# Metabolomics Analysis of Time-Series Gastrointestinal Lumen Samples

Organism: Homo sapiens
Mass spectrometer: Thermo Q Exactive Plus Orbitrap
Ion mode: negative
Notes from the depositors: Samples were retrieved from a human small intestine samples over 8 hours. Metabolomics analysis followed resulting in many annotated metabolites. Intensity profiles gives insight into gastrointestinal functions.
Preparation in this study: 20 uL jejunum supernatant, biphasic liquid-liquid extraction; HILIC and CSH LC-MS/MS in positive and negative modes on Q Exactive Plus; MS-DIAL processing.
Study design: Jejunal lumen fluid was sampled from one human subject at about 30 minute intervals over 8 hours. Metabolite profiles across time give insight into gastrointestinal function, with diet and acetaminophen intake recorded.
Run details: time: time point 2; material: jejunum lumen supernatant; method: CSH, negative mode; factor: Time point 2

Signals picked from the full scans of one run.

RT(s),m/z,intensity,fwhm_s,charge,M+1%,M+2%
762,389.0048,3.1e5,2,-,-,-
762,202.9861,2.7e5,2,-,-,-
762,498.9553,2.1e5,1,-,-,-
762,185.0416,1.2e5,1,-,-,-
762,403.0198,4.4e5,2,-,-,-
762,430.9678,4.2e5,2,-,-,-
762,321.0170,4.0e5,2,-,-,-
762,256.0821,3.9e5,5,-,-,-
762,444.9835,3.6e5,2,-,-,-
762,482.9839,3.2e5,3,-,-,-
762,158.9375,2.8e5,4,-,-,-
762,366.9927,2.6e5,2,-,-,-
762,728.9936,2.5e5,2,-,-,-
762,526.9870,2.4e5,2,-,-,-
762,125.0416,2.0e5,2,-,-,-
762,480.9872,4.0e5,2,-,-,-
762,564.9871,3.8e5,2,-,-,-
762,492.9890,3.6e5,1,-,-,-
762,646.9910,3.5e5,2,-,-,-
762,562.9905,3.4e5,2,-,-,-
762,154.9947,1.7e5,5,-,-,-
762,351.0829,1.3e5,4,-,-,-
762,393.2951,9.6e4,4,-,-,-
763,410.9863,4.0e5,2,-,-,-
763,316.9775,3.8e5,1,-,-,-
763,347.0100,2.7e5,2,-,-,-
763,478.9730,2.4e5,2,-,-,-
763,248.9961,2.4e5,2,-,-,-
763,341.1266,1.2e5,5,-,-,-
763,116.9193,7.0e4,8,-,-,-
763,181.0080,2.9e5,3,-,-,-
763,123.9005,2.0e5,2,-,-,-
764,135.0343,2.6e5,4,-,-,-
764,262.0201,1.6e5,2,-,-,-
764,302.0877,1.4e5,4,-,-,-
764,213.0224,1.3e5,7,-,-,-
765,186.0383,1.7e5,5,-,-,-
765,143.9899,2.0e5,6,-,-,-
765,215.0813,1.1e5,3,-,-,-
765,114.9347,3.4e5,7,-,-,-
765,116.9329,2.2e5,7,-,-,-
765,144.0263,6.2e4,7,-,-,-
767,221.0235,9.7e4,5,-,-,-
767,314.9681,5.5e4,4,-,-,-
768,198.8960,1.7e5,8,-,-,-
768,243.9524,1.3e5,5,-,-,-
768,211.2259,2.5e5,4,-,-,-
768,220.9910,1.0e5,9,-,-,-
768,411.0229,5.4e4,5,-,-,-
768,213.1359,1.4e5,3,-,-,-
769,141.0469,1.8e5,3,-,-,-
769,157.9693,1.7e5,10,-,-,-
769,328.9835,1.4e5,5,-,-,-
769,159.9849,9.0e4,6,-,-,-
770,211.0662,8.0e4,11,-,-,-
770,352.9451,8.0e4,3,-,-,-
771,213.0196,1.3e5,4,-,-,-
771,264.0157,1.2e5,7,-,-,-
771,141.0219,1.2e5,4,-,-,-
772,212.0960,1.9e5,7,-,-,-
772,497.0007,8.7e4,2,-,-,-
772,215.0810,7.7e4,7,-,-,-
774,213.0219,1.2e5,4,-,-,-
774,158.9773,7.7e4,3,-,-,-
775,139.0055,2.0e5,5,-,-,-
